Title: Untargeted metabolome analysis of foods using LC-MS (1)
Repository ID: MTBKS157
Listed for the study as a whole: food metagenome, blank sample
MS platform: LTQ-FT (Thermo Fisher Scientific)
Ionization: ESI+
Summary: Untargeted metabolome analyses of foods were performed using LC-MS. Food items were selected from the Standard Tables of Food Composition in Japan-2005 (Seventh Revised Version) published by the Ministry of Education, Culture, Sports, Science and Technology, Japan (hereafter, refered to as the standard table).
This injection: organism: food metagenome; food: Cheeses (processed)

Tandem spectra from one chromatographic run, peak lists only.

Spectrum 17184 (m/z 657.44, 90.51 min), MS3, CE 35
598.3682 100
184.0407 22
474.7919 16
509.3380 6
277.7163 4

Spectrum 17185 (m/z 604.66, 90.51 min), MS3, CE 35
265.4321 100
266.4922 93
530.7104 67
601.1658 57
321.5503 52
264.1340 46
339.2687 43
268.3580 37
267.3351 30
432.5493 29
284.4218 27
494.7474 27
247.1200 24
340.4584 23
430.3651 21
341.3503 19
253.2592 16
186.1453 13
544.6070 11
248.6252 10
178.3330 8
175.2074 8

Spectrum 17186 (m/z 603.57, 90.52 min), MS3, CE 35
216.3684 100
320.3023 89
263.3445 59
265.3251 55
218.2185 53
293.9707 51
396.6358 49
302.4011 46
479.6497 39

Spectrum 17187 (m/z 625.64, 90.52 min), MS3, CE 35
341.2396 100
457.2041 9
384.4658 4
267.1260 3
225.5694 3

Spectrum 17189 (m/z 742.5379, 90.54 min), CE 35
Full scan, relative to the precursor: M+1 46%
601.6038 100

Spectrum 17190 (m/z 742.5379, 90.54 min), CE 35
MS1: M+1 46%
601.5534 100
602.6157 84

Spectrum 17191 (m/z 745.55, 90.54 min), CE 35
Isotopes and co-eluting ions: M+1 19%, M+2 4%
604.5698 100
603.6550 33
602.4904 13

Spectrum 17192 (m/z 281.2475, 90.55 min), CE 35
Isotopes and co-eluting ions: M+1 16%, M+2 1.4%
263.1341 100
245.1914 25
225.1765 11
182.9691 7
211.0359 6
197.1070 5
221.2060 5
167.0494 4
165.1364 3
239.2443 3

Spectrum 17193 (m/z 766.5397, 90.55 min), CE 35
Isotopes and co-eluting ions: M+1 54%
625.5654 100
341.3083 6

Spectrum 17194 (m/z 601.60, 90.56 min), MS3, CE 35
265.2981 100
263.2902 48
319.3570 39
527.6790 31
247.2123 18
249.1038 17
545.3964 14
245.1422 13
339.5081 8
243.0444 8
491.3165 8
189.0630 7
509.4691 7
301.1988 6
185.0886 6
321.3808 5
199.1727 5
337.4474 4
213.3635 4
285.3430 4
207.1397 4
323.3976 4

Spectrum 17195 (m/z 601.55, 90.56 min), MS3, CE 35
265.3076 100
319.2455 78
527.4914 58
263.1967 48
203.0190 20
247.0538 17
509.4511 15
187.1018 14
245.3749 10
339.1183 8
235.0618 8
335.4091 8
297.3852 8
397.6872 7
423.4775 7
323.5167 6
221.0889 5
237.2122 5
431.3114 5
321.6204 4
201.1049 4
273.3484 4

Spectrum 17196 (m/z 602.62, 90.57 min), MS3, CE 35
265.2701 100
263.2855 73
528.6926 69
509.6357 56
245.3149 55
264.1650 50
247.1213 49
266.2299 47
320.3851 42
319.1458 34
301.3669 32
322.4366 25
187.2447 21
217.0791 18
321.3807 17
510.6904 17
546.5314 17
527.5879 16
174.9167 16
545.3671 15
458.4167 12
248.3557 12

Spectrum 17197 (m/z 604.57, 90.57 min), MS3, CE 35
265.2800 100
340.3830 77
303.2686 40
247.9954 21
263.0770 20
254.2807 19
401.6204 16
266.0148 16
322.3745 12
252.1361 10
548.8578 10
193.2361 9
266.6200 9

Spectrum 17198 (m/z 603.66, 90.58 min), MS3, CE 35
582.7913 100
246.4550 83
265.4237 77
266.1003 63
264.3909 53
342.5012 46
339.6351 45
268.4507 42

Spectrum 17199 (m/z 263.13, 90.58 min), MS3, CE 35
245.2764 100
149.1828 6
175.1234 5
161.1311 5
189.1966 5
135.0964 4

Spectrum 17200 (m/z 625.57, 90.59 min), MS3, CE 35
341.4073 100
339.3625 7
267.1557 4
285.2351 3
201.1642 3
197.1945 3

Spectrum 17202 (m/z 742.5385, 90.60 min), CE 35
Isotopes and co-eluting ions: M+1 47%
601.5587 100
602.5421 63

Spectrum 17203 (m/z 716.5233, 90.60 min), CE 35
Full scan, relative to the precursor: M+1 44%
576.5874 100
577.6273 86
575.6326 11

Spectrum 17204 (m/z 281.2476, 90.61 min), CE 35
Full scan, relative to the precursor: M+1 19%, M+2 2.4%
263.1852 100
245.1923 14
197.1557 5
183.0776 5
225.1706 5
211.0445 4
171.0631 4
221.2805 4
156.9315 3

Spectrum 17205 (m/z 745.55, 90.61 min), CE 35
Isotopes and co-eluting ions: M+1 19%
604.6668 100
603.8212 17
602.5120 13

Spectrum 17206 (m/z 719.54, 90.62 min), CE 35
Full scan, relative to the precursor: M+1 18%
577.6445 100
578.5635 58
576.8847 15

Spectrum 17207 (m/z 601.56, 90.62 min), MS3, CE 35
265.3038 100
263.1189 85
247.1703 50
319.3952 41
527.5930 25
323.2429 20
345.5444 16
277.3170 13
245.3501 12
263.7204 11
509.4923 8
189.4802 8
301.2300 8
399.3980 7
184.9512 7
321.1723 7
545.7103 7
475.5645 7
387.4354 6
177.0795 5
243.0494 4
347.4771 3

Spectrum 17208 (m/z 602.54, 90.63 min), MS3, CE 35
265.4323 100
263.1855 81
319.4218 57
528.5663 47
247.4426 39
320.5243 37
264.2488 30
527.6191 23
321.3999 20
339.3848 18
248.4359 15
509.8176 15
235.4142 14
231.1992 13
227.1017 12
266.4229 10
251.6290 10
203.3016 9
262.3056 9
243.2009 9
499.5110 8
570.8925 8

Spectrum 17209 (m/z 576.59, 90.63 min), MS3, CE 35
502.6125 100
264.2611 95
263.2957 90
239.1781 68
246.3877 66
245.6646 46
319.3671 42
520.5500 31
176.2068 29
501.5393 26
339.5997 21
320.3835 21
240.1646 18
337.4454 18
248.4440 18
318.3788 18
356.5801 17
313.3550 15
273.2761 15
466.5630 15
175.1382 15
174.2184 14

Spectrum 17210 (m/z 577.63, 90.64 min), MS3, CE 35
320.2641 100
264.3488 99
265.3048 96
503.2894 95
319.3726 85
237.2402 66
267.1353 58
321.5274 43
246.2049 36
263.2188 35
279.3044 34
247.2784 32
245.3548 29
257.2125 27
239.0743 26
292.1712 25
519.2573 24
240.3870 24
249.0297 23
521.5524 21
221.1644 21
296.3917 16

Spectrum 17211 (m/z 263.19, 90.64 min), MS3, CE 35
245.2345 100
161.1608 14
135.1137 7
163.1684 6
203.3281 5
97.1676 4
165.0582 3
104.7350 3

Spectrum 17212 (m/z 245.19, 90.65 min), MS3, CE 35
175.2062 100
147.1070 47
161.1303 46
216.9449 30
226.9376 16
149.1602 16
189.2629 15
188.6597 10
109.4410 9
123.0652 5

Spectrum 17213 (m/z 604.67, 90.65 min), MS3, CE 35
266.2565 100
248.1145 49
340.4899 33
321.1509 28
178.1797 25
529.6467 23
322.2015 23
265.5907 21
264.3954 21
258.3579 19
175.1116 14
275.2792 12
548.7866 12
431.6104 11
339.4570 10
242.3255 10
251.2919 9
530.5732 9
178.9192 7
323.4336 7
268.3864 6
237.1261 5

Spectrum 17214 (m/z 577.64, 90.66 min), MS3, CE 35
267.3634 100
265.4960 42
496.6163 37
239.3787 22

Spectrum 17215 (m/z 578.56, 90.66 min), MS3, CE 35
237.1337 100
239.2865 72
265.3744 70
504.0292 58
321.4856 28
267.4671 22
177.1290 22
266.4603 22
235.1466 21
320.5144 20
264.4381 19
283.2115 18
211.3117 18
313.3456 14
191.1918 12
240.9528 12
362.5385 10
221.2753 9
377.4769 8
240.2740 6
310.2051 5
237.9506 5

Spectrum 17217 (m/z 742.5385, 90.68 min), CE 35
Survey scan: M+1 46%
602.5548 100
601.5769 79

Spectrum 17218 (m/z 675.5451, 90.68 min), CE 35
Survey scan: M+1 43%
657.5513 100
598.3558 6
604.1048 4

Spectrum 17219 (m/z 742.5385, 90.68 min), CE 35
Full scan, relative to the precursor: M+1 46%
603.5325 100
602.5659 74
601.5855 12

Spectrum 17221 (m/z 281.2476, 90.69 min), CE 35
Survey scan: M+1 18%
263.1645 100
245.2883 22
183.0811 7
225.2146 6
197.1732 5
211.1672 5
184.9128 4
221.0579 3

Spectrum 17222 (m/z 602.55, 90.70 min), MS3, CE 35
265.2630 100
263.2379 95
319.3506 48
266.2640 44
301.3006 36
339.3970 30
246.7107 26
245.4343 25
320.4818 21
199.2633 21
203.2523 18
509.6584 16
321.4065 16
237.2440 14
205.1901 13
263.8444 13
191.0759 12
238.2761 11
527.7079 11
236.2621 11
215.3665 11
192.5110 10

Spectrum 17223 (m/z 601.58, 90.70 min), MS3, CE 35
265.2357 100
319.3315 60
527.5685 59
509.6780 45
263.1079 44
339.2245 33
245.1259 22
193.3636 22
175.0426 21
335.2674 19
219.1474 18
495.6492 16
441.2955 16
529.9523 14
247.2345 14
177.1667 13
249.1976 12
301.4542 11
257.1330 9
317.4451 9
349.3538 8
217.2234 8

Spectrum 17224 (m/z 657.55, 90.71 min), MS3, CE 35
598.4907 100
474.5025 34
183.8428 11
370.3730 10
488.9314 5
264.0878 4
236.0230 4
560.1576 4
355.2639 4
471.2613 3

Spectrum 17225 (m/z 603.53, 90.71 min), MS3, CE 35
265.1032 100
266.3231 95
319.2507 49
264.2372 47
320.5216 38
263.2390 38
267.3627 34
339.5769 31
528.8058 21
511.5732 20
394.2921 19
410.7192 19
247.3691 16
246.1686 15
203.0584 12
214.7135 12
399.4412 11
388.7643 11
322.6818 11
340.4387 9
386.9207 9
248.2415 9

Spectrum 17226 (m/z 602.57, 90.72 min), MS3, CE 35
247.2908 100
265.3659 42
510.6960 33
319.4461 17
539.6494 13
528.4023 13
301.4750 11
186.2104 9
492.5889 7

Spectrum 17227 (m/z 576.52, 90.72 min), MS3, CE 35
319.2947 100
264.2245 79
263.2921 57
239.0663 55
320.5203 38
240.1807 34
245.2231 30
502.5876 22
185.1333 21
177.0953 20
337.5280 19
222.1422 19
189.1108 17
175.1541 16
261.2067 15
520.6719 15
519.5588 14
223.2610 14
190.3481 13
501.7307 12
246.4626 12
247.3729 11

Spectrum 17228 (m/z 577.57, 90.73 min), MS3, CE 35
263.2700 100
264.1925 95
265.3154 90
320.4395 76
502.4623 66
238.9896 64
237.2985 54
503.6619 47
313.3595 44
319.3877 38
386.6404 29
175.2458 27
221.0013 24
289.2023 22
321.3454 20
293.2606 20
219.1979 20
298.4268 19
189.0260 19
301.4124 18
297.3239 16
249.4281 15

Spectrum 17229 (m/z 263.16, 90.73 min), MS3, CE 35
245.1977 100
203.2384 4
163.1938 4
165.0887 4
133.0834 4
189.3154 3
122.8947 3

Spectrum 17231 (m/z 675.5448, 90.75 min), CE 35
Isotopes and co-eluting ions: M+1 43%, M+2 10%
657.6010 100

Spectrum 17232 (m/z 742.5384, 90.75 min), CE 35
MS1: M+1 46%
603.5788 100
602.9223 28
601.5173 9

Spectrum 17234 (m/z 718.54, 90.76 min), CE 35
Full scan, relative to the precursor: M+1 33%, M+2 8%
576.5098 100
577.5245 42
575.7006 14

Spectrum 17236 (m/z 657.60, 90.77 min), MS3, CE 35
598.3734 100
474.3391 36
613.3333 35
559.5832 20
533.2817 11
250.5440 11
469.9798 10

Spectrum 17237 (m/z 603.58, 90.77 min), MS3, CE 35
265.1743 100
266.2158 69
248.2861 65
319.2364 47
528.8979 47
320.4951 42
263.2333 32
287.4226 29
339.4439 23
512.0250 23
269.4627 21
529.7129 21
513.8458 17
413.6891 17
177.3051 16
221.6140 15
511.2454 13
210.4231 13
173.9601 13
301.3892 13
175.3450 13
236.2161 12

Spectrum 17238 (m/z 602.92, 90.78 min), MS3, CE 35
265.2943 100
264.3333 49
266.1478 39
529.5976 38
321.4401 32
320.4481 31
339.3563 30
189.0934 30
246.2047 25
263.1879 22
175.3609 21
283.4529 20
511.5969 13
178.9499 12
366.3497 12
275.5863 12
334.6957 12
319.3033 11
405.4952 11
247.4369 10
248.1386 10
219.2274 9

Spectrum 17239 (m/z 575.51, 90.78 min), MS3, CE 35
263.2908 100
319.4124 64
239.0951 47
501.5165 40
245.3816 21
519.4959 17
221.1591 12
199.0960 11
301.4171 10
175.0526 10
163.0745 9
191.1606 9
237.3273 8
193.2344 8
335.3805 8
189.3102 7
283.3464 7
313.3629 7
261.2744 6
171.1066 6
483.8022 6
557.4079 6

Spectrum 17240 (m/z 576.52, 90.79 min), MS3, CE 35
263.3344 100
501.5611 71
319.4214 68
239.0317 60
175.1024 31
245.3011 26
297.2822 15
189.0682 9
313.4162 9
221.0713 8
301.3235 8
264.4409 8
277.2046 7
273.0475 7
483.6591 6
295.3696 6
375.7344 6
334.8735 6
265.4534 6
311.6280 5
177.0157 5
173.0862 5

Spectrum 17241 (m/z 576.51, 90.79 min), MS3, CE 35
263.2169 100
320.3927 94
502.6823 79
238.9675 53
319.3484 51
520.4705 39
301.3188 37
264.2466 34
245.3118 31
239.9975 27
246.2604 25
236.3007 19
222.2469 19
519.5762 17
174.3118 17
204.1905 17
386.7437 14
249.0715 13
194.0029 12
162.1227 11
227.2027 10
203.2595 9

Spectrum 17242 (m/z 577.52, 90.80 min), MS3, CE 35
320.3688 100
264.2793 95
265.3907 76
237.3428 64
502.9342 62
319.6082 55
318.9055 51
245.3298 42
263.1434 36
239.7124 33
313.2452 32
238.5490 26
520.6046 24
255.5013 21
249.2701 21
247.3513 20
240.6070 20
246.2562 20
322.5638 20
314.1417 19
521.5940 18
219.4672 17

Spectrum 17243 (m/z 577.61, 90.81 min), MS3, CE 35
247.1916 100
265.3146 54
239.0826 54
236.9817 49
521.4131 28
313.5481 25
245.5743 21
320.2800 19
264.5340 17
221.1999 16
191.1441 15
190.2881 11
267.1030 11
263.3564 9
261.3025 9
229.6956 8
266.4718 8
222.3364 8
363.5699 7
181.2555 7
303.3653 7
339.4130 5

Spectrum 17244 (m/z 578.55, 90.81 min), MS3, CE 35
265.3990 100
171.2249 79
237.4211 67
263.6673 56
319.2101 55
266.2099 50
320.8729 49
337.4563 49
249.3463 39
165.2021 37
314.2734 33
187.2818 30
220.4424 26
323.3083 23
315.7974 20
267.1245 20
215.2422 20
354.8594 19
392.0446 19
433.6094 18
261.1570 15
503.5548 14

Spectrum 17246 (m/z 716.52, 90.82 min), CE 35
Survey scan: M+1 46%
575.5022 100

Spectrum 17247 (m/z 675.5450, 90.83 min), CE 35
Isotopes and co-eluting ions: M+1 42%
657.5123 100
598.1985 5

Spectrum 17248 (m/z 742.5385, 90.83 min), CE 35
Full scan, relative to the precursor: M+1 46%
603.7055 100
603.0645 42
601.5439 6

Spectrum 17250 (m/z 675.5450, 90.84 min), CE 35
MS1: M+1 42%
657.5021 100
658.4472 31
598.1272 4
598.9275 3

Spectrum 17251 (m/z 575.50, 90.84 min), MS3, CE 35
263.2737 100
319.4325 81
239.2025 63
501.5526 54
221.1696 40
245.3106 33
189.1772 25
519.6882 18
361.2162 16
335.4079 14
163.1065 11
199.2068 10
203.2886 10
283.2991 9
313.3550 9
249.3281 9
483.5433 9
175.1604 8
251.2628 8
227.0848 7
217.2168 6
295.3465 6

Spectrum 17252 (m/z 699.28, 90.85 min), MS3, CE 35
594.9520 100
313.2175 80
652.5955 46
357.2781 40
426.5944 28
595.5958 24
225.0374 10

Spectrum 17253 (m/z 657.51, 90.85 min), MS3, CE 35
598.4284 100
474.7023 77
552.4698 15
250.0991 14
256.4021 13
553.1096 6
599.0321 3

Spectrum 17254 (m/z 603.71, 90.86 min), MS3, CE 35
266.4107 100
529.7838 85
321.2738 82
339.3134 76
265.3004 62
267.2000 62
529.0580 45
247.2362 42
248.3987 41
367.2458 31
189.9599 29
171.0632 28
527.6810 25
218.1165 23
177.0894 23
276.0574 22
222.4717 22
264.1317 21
199.0910 18
536.6436 17
547.9344 17
406.5590 16

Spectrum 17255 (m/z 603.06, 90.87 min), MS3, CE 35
265.8228 100
248.1240 92
263.2730 55
529.4039 39
321.5112 39
173.1464 38
267.3754 38
249.5444 35
264.5909 31
203.9681 28
189.2668 24
231.4226 22
426.6447 21
245.3480 21
214.4714 20
179.3806 17
417.8406 16
547.8043 15
246.8848 14
585.7919 14
266.4384 12
215.1286 10
